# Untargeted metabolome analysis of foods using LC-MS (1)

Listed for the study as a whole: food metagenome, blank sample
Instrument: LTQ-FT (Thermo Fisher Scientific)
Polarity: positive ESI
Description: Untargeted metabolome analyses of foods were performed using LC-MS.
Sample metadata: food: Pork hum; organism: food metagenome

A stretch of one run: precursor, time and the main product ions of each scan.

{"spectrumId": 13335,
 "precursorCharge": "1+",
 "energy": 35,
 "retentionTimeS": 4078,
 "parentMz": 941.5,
 "mz": [581.7,779.1],
 "int": [100,36]}

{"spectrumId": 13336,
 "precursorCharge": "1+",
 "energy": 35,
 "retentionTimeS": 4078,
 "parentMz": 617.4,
 "mz": [193.2,339.6,423.4,441.1,474.3,580.1,581.3,585.3,598.7,599.5],
 "int": [3,3,10,4,4,4,11,74,21,100]}

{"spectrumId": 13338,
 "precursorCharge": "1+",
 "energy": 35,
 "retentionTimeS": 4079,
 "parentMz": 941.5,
 "mz": [421.2,451.7,544.0,585.3,595.6,687.1,867.9,890.7,905.6,941.9],
 "int": [50,28,87,12,70,21,47,20,71,100]}

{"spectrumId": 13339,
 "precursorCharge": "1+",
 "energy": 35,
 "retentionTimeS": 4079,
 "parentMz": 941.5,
 "mz": [597.5,717.3],
 "int": [100,39]}

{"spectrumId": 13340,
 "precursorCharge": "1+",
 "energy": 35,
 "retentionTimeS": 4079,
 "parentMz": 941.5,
 "mz": [260.0,540.0,540.8,616.9,631.0,740.5],
 "int": [100,8,64,46,17,19]}

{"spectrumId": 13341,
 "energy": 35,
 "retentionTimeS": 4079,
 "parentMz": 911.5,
 "mz": [303.4,405.3,423.3,441.7,505.3,571.9,581.4,599.3,893.8],
 "int": [4,15,100,10,5,11,94,25,4]}

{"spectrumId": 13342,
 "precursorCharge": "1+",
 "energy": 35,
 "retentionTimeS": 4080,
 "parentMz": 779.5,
 "mz": [305.0,323.2,351.3,408.5,439.4,473.2,597.7,617.4,693.7,734.6],
 "int": [58,46,33,46,100,65,43,65,41,78]}

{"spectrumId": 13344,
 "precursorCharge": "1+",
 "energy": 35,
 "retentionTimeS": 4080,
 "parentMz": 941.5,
 "mz": [337.0,465.2,598.5,639.4,872.6,924.2],
 "int": [27,24,33,16,100,69]}

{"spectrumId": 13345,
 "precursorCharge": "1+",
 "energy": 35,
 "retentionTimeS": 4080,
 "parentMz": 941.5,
 "mz": [420.8,710.2,797.6,883.3,906.3,913.7,915.7,926.8],
 "int": [59,36,77,48,57,37,40,100]}

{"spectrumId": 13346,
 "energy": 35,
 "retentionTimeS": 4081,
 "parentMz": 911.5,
 "mz": [405.5,419.5,423.5,579.8,581.7,599.3,667.3,738.2,779.2,874.7],
 "int": [49,12,100,23,19,56,16,12,16,10]}

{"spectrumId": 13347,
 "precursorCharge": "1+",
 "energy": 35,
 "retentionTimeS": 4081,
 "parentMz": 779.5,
 "mz": [323.1,326.9,372.6,439.4,603.3,692.8,743.7,757.0,760.8,779.7],
 "int": [44,63,15,56,12,39,24,100,94,58]}

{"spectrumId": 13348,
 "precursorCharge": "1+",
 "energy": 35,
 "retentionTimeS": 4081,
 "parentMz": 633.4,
 "mz": [222.5,349.5,461.1,560.4,589.8,597.4,603.4,604.5,615.2,623.9],
 "int": [19,38,21,26,25,20,25,62,100,35]}

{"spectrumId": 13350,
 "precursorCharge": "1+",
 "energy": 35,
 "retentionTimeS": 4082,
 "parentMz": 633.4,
 "mz": [295.5,385.6,460.4,485.8,490.3,508.5,573.1,597.4,601.5,615.3],
 "int": [10,8,18,7,14,13,22,100,28,78]}

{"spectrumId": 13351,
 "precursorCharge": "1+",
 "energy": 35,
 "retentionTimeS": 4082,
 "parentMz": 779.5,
 "mz": [421.3,424.0,439.3,457.3,531.6,597.3,603.4,633.0,744.1,761.4],
 "int": [43,6,100,13,6,28,26,11,11,17]}

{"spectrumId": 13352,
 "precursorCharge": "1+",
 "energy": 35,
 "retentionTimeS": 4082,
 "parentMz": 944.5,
 "mz": [261.3,269.1,281.1,320.9,653.4,798.2],
 "int": [22,46,86,47,97,100]}

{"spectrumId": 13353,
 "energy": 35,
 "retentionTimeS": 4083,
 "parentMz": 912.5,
 "mz": [424.3,582.6,779.6,894.8],
 "int": [100,36,66,28]}

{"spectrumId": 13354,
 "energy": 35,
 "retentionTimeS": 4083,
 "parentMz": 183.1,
 "mz": [128.9,146.9,165.0],
 "int": [10,44,100]}

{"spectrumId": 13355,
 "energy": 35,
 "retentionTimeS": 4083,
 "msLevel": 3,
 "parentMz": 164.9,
 "mz": [128.9,146.9],
 "int": [31,100]}

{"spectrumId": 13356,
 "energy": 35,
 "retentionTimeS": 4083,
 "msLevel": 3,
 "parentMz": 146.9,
 "mz": [68.8,110.9,128.9],
 "int": [100,13,50]}

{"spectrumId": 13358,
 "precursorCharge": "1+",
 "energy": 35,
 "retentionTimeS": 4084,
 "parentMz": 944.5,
 "mz": [554.6,577.2,617.6,618.4,711.8,758.5,816.4,885.9],
 "int": [23,11,11,14,100,15,29,17]}

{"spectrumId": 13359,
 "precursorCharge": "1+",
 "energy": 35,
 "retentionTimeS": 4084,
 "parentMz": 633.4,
 "mz": [369.3,374.2,439.5,482.1,495.4,547.4,589.6,597.4,601.7,615.3],
 "int": [7,8,11,35,6,17,7,30,18,100]}

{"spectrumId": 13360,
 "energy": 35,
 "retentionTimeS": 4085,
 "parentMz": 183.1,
 "mz": [128.9,146.8,164.9],
 "int": [10,47,100]}

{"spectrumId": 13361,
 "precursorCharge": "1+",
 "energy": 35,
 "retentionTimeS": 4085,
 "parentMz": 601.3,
 "mz": [176.0,207.3,366.4,424.3,442.2,528.5,554.4,564.0,582.6,583.5],
 "int": [14,35,14,12,23,47,19,29,21,100]}

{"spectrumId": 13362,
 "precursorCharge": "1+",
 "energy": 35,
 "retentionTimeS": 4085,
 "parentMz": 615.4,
 "mz": [313.3,320.9,434.9,486.1,513.2,579.3,580.1,583.5,597.3,598.3],
 "int": [6,9,10,6,9,7,10,25,100,18]}

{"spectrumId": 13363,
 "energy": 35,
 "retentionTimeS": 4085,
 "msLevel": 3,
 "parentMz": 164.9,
 "mz": [110.8,129.0,146.5,147.1],
 "int": [3,56,60,100]}

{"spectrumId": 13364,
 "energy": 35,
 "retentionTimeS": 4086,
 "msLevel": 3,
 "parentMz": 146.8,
 "mz": [69.0,83.1,100.9,110.8,128.9],
 "int": [100,9,23,6,49]}

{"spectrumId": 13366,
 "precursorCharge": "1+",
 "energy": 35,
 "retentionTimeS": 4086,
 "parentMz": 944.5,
 "mz": [311.0,689.1,768.7,782.4,797.4,813.7,840.1,867.1,900.7],
 "int": [15,9,26,14,23,32,4,100,14]}

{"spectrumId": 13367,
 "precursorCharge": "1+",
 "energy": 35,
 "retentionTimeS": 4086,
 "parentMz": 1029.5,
 "mz": [299.3,706.4,949.6,989.8],
 "int": [48,100,30,36]}

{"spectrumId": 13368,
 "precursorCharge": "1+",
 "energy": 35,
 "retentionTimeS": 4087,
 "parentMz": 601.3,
 "mz": [218.5,382.2,471.5,479.2,534.8,569.0,573.0,582.4,583.5,592.3],
 "int": [71,92,100,80,70,79,88,88,100,77]}

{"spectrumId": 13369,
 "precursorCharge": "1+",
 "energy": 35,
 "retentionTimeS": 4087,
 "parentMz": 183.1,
 "mz": [128.9,146.9,165.0],
 "int": [12,52,100]}

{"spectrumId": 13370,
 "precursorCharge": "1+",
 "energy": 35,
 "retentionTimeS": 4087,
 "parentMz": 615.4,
 "mz": [285.1,295.1,421.0,436.7,439.2,462.4,542.3,569.0,583.5,597.2],
 "int": [7,11,6,6,6,7,20,11,9,100]}

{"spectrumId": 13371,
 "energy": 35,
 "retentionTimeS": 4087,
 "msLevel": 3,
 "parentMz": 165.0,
 "mz": [128.9,146.9],
 "int": [28,100]}

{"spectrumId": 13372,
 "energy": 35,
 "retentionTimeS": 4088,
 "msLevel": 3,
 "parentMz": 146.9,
 "mz": [60.8,68.9,83.0,110.9,128.9],
 "int": [5,100,12,14,23]}

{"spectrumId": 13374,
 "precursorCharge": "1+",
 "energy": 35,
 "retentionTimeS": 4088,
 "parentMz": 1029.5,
 "mz": [872.5,939.7,950.0],
 "int": [28,100,10]}

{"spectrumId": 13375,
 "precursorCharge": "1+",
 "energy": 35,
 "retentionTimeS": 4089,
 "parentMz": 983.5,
 "mz": [454.9,524.0,525.1,756.0,834.5,885.4,947.3,965.7],
 "int": [75,14,52,100,57,63,36,22]}

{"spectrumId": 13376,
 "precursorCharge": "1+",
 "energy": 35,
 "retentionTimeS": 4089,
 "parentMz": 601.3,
 "mz": [217.4,405.3,406.6,407.3,424.2,424.8,556.9,573.4,582.4,583.5],
 "int": [15,19,32,13,58,15,16,16,100,78]}

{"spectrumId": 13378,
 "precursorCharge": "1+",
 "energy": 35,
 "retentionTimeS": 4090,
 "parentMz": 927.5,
 "mz": [420.8,439.4,472.4,579.8,597.5,615.1,743.1,791.0,795.1,847.3],
 "int": [8,19,8,15,100,53,43,21,23,18]}

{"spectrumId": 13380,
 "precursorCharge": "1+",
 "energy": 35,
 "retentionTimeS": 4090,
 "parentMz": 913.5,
 "mz": [423.3,807.7,856.7,857.4,895.8],
 "int": [12,17,100,31,7]}

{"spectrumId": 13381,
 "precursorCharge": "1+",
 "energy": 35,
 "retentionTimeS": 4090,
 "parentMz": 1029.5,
 "mz": [554.6,599.4,777.9,848.7,967.4],
 "int": [53,31,25,83,100]}

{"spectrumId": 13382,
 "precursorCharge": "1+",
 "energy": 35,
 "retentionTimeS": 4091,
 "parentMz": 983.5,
 "mz": [383.3,466.4,572.4,584.3,656.5,675.0,807.4,827.4,885.7,919.7],
 "int": [67,28,100,52,88,37,26,76,64,32]}

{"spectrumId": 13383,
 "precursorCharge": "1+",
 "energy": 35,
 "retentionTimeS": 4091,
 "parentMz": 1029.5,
 "mz": [321.4,353.4,366.8,420.4,596.3,990.0,994.4],
 "int": [28,11,28,9,39,67,100]}

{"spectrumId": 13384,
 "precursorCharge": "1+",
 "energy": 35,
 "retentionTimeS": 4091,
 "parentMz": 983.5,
 "mz": [699.7,745.5,884.6,897.4,942.6],
 "int": [12,40,33,38,100]}

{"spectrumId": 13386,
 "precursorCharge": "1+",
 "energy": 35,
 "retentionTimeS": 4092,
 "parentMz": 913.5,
 "mz": [365.5,423.3,424.4,582.6,583.6,767.3,836.3,852.2,894.2,895.5],
 "int": [47,50,15,21,29,11,18,15,100,20]}

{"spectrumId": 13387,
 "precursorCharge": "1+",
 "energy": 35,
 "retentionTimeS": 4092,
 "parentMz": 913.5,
 "mz": [368.6,688.2,828.9],
 "int": [79,43,100]}

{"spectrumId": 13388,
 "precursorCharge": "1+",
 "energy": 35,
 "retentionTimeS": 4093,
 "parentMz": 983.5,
 "mz": [336.6,345.0,384.3,584.7,886.0,947.0,963.7],
 "int": [20,16,38,55,100,29,36]}

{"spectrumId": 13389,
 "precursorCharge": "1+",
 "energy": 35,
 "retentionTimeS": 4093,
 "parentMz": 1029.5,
 "mz": [469.5,744.5,746.6,985.5,986.5],
 "int": [16,28,100,33,35]}

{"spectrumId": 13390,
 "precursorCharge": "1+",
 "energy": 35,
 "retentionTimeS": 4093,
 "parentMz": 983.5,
 "mz": [411.6,574.7,577.4,631.6,851.3,868.6,884.6,907.6,918.6,966.5],
 "int": [23,19,39,34,21,78,26,39,100,14]}

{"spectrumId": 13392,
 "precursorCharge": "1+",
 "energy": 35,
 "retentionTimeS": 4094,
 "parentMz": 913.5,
 "mz": [638.4,704.6,719.4,734.7,810.6,871.3,874.8,886.5],
 "int": [21,100,36,57,48,28,19,8]}

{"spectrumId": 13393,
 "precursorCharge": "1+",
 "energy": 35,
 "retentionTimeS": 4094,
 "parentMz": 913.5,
 "mz": [855.3],
 "int": [100]}

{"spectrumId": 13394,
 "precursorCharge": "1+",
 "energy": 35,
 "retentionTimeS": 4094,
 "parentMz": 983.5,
 "mz": [353.1,628.3,639.3,728.4,742.4,866.6,957.2,966.5],
 "int": [12,23,75,100,45,51,64,64]}

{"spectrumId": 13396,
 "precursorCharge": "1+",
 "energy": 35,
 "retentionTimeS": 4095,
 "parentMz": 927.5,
 "mz": [439.2,597.1,615.0,618.5,633.0,761.4,841.4,848.9,860.4],
 "int": [94,100,59,7,17,13,17,52,34]}

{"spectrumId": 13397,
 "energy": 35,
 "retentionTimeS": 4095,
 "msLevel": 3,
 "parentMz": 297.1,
 "mz": [209.1,210.2,223.3,237.1,238.3,251.2,253.2,269.1,270.2,279.3],
 "int": [28,4,6,39,11,18,5,100,3,8]}

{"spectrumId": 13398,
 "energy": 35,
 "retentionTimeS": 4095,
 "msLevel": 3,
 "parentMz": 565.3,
 "mz": [341.4,477.5,488.3,505.3,506.4,521.3,522.5,537.4,547.6,549.4],
 "int": [100,72,14,25,60,16,24,19,41,24]}

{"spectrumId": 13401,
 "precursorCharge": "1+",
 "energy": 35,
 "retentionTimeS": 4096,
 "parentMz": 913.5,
 "mz": [483.6,608.2,717.3,842.6,877.9,895.4,899.2],
 "int": [27,48,22,87,100,35,53]}

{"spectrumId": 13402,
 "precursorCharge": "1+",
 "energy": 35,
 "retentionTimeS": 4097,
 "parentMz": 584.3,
 "mz": [269.2,297.2,298.2,299.2,300.3,524.3,539.3,540.4,565.4,566.4],
 "int": [5,100,17,11,3,3,6,4,24,15]}

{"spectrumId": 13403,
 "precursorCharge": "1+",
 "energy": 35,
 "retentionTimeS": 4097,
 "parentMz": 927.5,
 "mz": [381.5,391.1,471.1,579.5,597.4,615.1,747.9,795.2,829.6,894.7],
 "int": [21,9,14,21,100,33,16,20,18,10]}

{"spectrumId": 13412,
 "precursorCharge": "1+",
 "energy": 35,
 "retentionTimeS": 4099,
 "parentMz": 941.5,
 "mz": [267.2,424.2,439.6,597.6,795.1,855.3,875.2,906.6,923.3,926.9],
 "int": [20,38,62,21,100,20,46,18,50,83]}

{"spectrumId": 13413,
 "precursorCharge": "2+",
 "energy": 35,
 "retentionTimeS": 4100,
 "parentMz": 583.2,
 "mz": [269.2,297.2,298.3,299.2,509.4,524.3,538.4,539.5,565.3,566.4],
 "int": [5,100,7,12,3,3,4,9,30,8]}

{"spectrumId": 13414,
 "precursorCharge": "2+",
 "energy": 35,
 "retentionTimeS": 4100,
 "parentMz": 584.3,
 "mz": [269.3,297.2,298.2,299.2,524.4,539.4,565.3,566.5],
 "int": [5,100,19,9,3,7,27,17]}

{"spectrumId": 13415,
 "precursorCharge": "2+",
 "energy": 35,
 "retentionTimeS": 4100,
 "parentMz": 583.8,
 "mz": [269.2,297.2,298.2,299.2,510.5,539.4,540.4,565.4,566.4],
 "int": [5,100,20,9,4,6,3,30,13]}

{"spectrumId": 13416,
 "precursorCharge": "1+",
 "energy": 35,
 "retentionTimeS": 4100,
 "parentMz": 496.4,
 "mz": [184.1,305.5,350.8,365.2,404.8,450.8,460.2,475.3,478.0,478.8],
 "int": [26,17,19,29,42,38,31,20,100,32]}

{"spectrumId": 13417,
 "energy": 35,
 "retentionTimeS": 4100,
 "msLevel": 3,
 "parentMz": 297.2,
 "mz": [209.2,237.2,238.2,242.2,251.2,252.2,255.2,269.2],
 "int": [18,29,21,3,9,4,6,100]}

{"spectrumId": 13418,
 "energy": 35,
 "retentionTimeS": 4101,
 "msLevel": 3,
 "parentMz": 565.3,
 "mz": [279.1,341.4,477.3,478.3,492.3,505.8,506.5,521.4,547.4,549.4],
 "int": [16,44,100,15,30,17,49,21,29,21]}

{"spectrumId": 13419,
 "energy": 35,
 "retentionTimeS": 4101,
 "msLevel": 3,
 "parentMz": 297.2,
 "mz": [209.1,210.1,237.1,238.1,251.2,252.0,253.2,269.2,270.2,279.2],
 "int": [22,11,54,22,15,3,3,100,12,12]}

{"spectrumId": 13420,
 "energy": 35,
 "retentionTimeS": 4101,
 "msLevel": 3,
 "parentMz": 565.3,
 "mz": [341.3,443.3,477.3,506.3,507.5,522.4,547.4,548.4,549.4,550.3],
 "int": [32,32,63,100,30,54,44,28,50,47]}

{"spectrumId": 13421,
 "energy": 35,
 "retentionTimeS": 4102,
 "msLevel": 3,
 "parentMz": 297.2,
 "mz": [209.1,210.2,237.1,238.2,251.2,253.3,255.1,269.2,270.3,279.1],
 "int": [14,7,32,20,12,5,5,100,10,5]}

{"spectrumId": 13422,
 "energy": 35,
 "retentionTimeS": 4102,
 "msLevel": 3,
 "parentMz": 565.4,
 "mz": [341.4,477.4,478.3,506.4,507.5,522.6,537.2,547.8,548.6,549.6],
 "int": [76,100,36,75,34,51,49,90,34,45]}

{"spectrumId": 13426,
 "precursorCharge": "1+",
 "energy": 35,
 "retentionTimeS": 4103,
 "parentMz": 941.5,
 "mz": [421.1,429.3,597.4,617.1,790.6,797.4],
 "int": [57,100,33,42,30,48]}

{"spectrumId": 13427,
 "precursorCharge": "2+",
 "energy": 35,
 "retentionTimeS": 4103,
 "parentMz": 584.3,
 "mz": [269.2,297.2,298.2,299.2,300.2,539.5,540.3,565.3,566.4],
 "int": [6,100,18,11,3,7,3,21,12]}

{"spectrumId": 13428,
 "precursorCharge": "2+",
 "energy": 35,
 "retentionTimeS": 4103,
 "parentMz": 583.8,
 "mz": [269.2,297.2,298.2,299.3,539.5,565.4,566.4,567.4],
 "int": [5,100,17,9,6,28,14,3]}

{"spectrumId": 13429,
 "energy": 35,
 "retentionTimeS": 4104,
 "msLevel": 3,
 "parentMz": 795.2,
 "mz": [245.3,325.2,381.4,419.4,421.3,439.3,597.4,614.4,615.3,632.7],
 "int": [6,5,5,10,36,55,100,4,4,9]}

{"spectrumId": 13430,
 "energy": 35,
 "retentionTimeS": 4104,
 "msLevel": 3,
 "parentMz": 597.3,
 "mz": [213.0,227.2,299.2,339.3,401.5,419.4,421.4,439.5,561.6,579.4],
 "int": [10,9,13,8,9,21,30,26,27,100]}

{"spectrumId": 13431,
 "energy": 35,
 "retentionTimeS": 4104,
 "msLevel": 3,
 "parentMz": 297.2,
 "mz": [209.2,210.1,237.1,238.2,251.2,252.2,269.1,270.2],
 "int": [20,9,38,24,9,3,100,15]}

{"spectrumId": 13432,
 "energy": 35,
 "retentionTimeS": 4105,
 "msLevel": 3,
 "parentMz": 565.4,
 "mz": [443.5,477.3,478.3,491.2,506.4,538.4,547.4,548.5,549.5,550.3],
 "int": [15,76,16,15,100,13,34,13,14,24]}

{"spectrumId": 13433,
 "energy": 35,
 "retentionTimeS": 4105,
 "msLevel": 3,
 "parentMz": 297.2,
 "mz": [209.0,210.1,223.1,237.1,238.2,251.2,255.1,269.1,270.2,279.2],
 "int": [22,8,4,36,20,9,4,100,12,7]}

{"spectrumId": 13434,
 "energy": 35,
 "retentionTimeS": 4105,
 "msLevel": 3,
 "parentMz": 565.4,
 "mz": [341.3,443.2,477.4,478.3,506.4,507.4,522.3,547.3,548.3,550.4],
 "int": [63,73,100,57,94,43,56,61,55,60]}

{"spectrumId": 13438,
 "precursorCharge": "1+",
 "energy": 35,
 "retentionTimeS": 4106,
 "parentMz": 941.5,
 "mz": [310.0,422.4,438.0,440.0,459.6,603.4,796.2,797.3],
 "int": [12,43,9,22,10,31,22,100]}

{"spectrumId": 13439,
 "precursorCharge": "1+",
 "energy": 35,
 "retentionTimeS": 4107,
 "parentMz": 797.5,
 "mz": [405.4,422.7,423.5,439.4,441.2,581.5,597.6,598.6,599.4,617.2],
 "int": [7,6,41,6,63,16,5,17,100,21]}

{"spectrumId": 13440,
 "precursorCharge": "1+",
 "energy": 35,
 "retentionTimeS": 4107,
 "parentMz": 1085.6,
 "mz": [676.4,730.3,830.5,1006.9,1041.1],
 "int": [24,100,54,59,97]}

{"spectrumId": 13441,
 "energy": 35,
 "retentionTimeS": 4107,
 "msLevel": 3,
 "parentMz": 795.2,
 "mz": [253.6,421.4,439.2,456.8,460.4,481.2,579.5,594.1,597.5,615.0],
 "int": [6,12,100,5,6,5,12,8,93,16]}

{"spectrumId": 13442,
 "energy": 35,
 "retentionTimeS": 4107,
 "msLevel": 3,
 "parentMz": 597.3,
 "mz": [283.3,353.2,365.4,380.9,403.6,419.6,421.4,439.4,459.5,579.4],
 "int": [21,20,13,13,21,16,100,48,23,92]}

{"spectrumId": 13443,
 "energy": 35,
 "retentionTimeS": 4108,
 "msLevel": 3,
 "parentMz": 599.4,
 "mz": [187.2,333.1,381.5,393.2,405.3,423.5,441.4,451.4,563.8,581.5],
 "int": [13,9,12,9,25,57,83,10,10,100]}

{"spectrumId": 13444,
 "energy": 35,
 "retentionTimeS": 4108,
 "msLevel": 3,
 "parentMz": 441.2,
 "mz": [219.0,231.7,243.2,247.1,260.2,275.1,283.3,369.5,405.5,423.6],
 "int": [7,8,10,15,15,12,6,8,13,100]}

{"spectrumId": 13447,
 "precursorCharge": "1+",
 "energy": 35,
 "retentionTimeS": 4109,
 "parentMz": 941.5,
 "mz": [399.0,421.4,598.3,609.3,632.7,796.5,797.4,828.6,858.2,925.2],
 "int": [34,55,100,25,63,57,65,33,52,27]}

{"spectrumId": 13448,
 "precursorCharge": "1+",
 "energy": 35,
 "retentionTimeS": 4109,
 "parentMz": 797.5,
 "mz": [405.3,422.9,423.5,440.6,441.4,581.5,598.7,599.4,617.1],
 "int": [10,13,46,18,54,25,22,100,18]}

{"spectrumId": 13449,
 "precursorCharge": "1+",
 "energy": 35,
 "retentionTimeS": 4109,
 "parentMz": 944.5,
 "mz": [316.6,370.3,382.3,470.0,768.1,919.4],
 "int": [34,100,11,9,26,13]}

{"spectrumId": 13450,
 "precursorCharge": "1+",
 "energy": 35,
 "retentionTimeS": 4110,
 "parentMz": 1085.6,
 "mz": [453.7,581.6,752.5],
 "int": [71,45,100]}

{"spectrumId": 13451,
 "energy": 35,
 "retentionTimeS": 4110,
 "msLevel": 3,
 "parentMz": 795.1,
 "mz": [421.5,597.4,614.6],
 "int": [37,100,6]}

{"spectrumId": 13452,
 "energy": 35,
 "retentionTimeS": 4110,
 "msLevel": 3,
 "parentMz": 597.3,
 "mz": [245.2,273.1,381.3,403.4,419.4,421.4,431.3,439.5,561.6,579.5],
 "int": [32,12,9,12,15,92,12,17,14,100]}

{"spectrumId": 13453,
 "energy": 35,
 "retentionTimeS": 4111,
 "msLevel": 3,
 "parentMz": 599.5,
 "mz": [203.1,231.0,351.0,365.3,379.2,393.4,405.4,423.5,441.4,581.4],
 "int": [6,5,9,8,5,7,17,55,43,100]}

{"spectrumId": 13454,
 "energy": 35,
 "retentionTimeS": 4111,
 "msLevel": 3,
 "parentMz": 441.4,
 "mz": [189.2,195.1,217.2,229.3,233.0,267.0,301.5,405.5,411.5,423.4],
 "int": [5,5,9,7,5,5,5,11,7,100]}

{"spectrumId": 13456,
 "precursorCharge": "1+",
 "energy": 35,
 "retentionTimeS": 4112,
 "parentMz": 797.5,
 "mz": [405.4,423.3,441.4,581.4,599.2,616.5,617.2],
 "int": [6,45,52,23,100,3,9]}

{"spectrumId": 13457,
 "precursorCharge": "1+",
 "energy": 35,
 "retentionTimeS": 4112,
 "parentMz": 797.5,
 "mz": [405.4,423.3,424.4,441.3,442.3,581.4,599.3,600.4,617.0,617.8],
 "int": [9,46,7,62,7,24,100,17,23,5]}

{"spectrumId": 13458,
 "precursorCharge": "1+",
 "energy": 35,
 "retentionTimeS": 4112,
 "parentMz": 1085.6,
 "mz": [473.1,492.4,651.7,669.7,706.9,761.1,866.5,893.4,1022.5,1049.8],
 "int": [45,12,48,100,10,39,35,9,56,22]}

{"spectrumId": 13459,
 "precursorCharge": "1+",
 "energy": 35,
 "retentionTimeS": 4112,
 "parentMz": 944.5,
 "mz": [487.1],
 "int": [100]}

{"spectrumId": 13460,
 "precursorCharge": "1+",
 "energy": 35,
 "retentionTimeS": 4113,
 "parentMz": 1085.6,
 "mz": [726.7,974.8],
 "int": [100,87]}

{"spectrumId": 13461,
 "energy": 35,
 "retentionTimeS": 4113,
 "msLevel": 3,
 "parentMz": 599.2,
 "mz": [217.3,261.1,323.2,363.4,365.3,405.4,423.4,441.4,535.8,581.5],
 "int": [10,7,6,7,7,25,94,37,9,100]}

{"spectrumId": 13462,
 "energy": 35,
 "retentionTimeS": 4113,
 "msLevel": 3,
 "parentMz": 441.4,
 "mz": [194.8,217.3,269.6,283.4,287.3,301.4,383.3,405.3,411.5,423.5],
 "int": [6,8,3,5,5,3,7,9,3,100]}

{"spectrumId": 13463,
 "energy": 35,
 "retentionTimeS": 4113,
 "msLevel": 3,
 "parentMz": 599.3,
 "mz": [241.1,247.1,269.2,351.3,393.5,405.3,415.4,423.4,441.4,581.5],
 "int": [7,6,9,7,7,9,6,52,22,100]}

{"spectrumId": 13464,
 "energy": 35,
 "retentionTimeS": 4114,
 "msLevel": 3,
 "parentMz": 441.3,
 "mz": [207.0,217.2,235.1,243.2,261.4,301.2,329.3,381.9,405.4,423.5],
 "int": [6,7,6,7,5,4,10,5,15,100]}
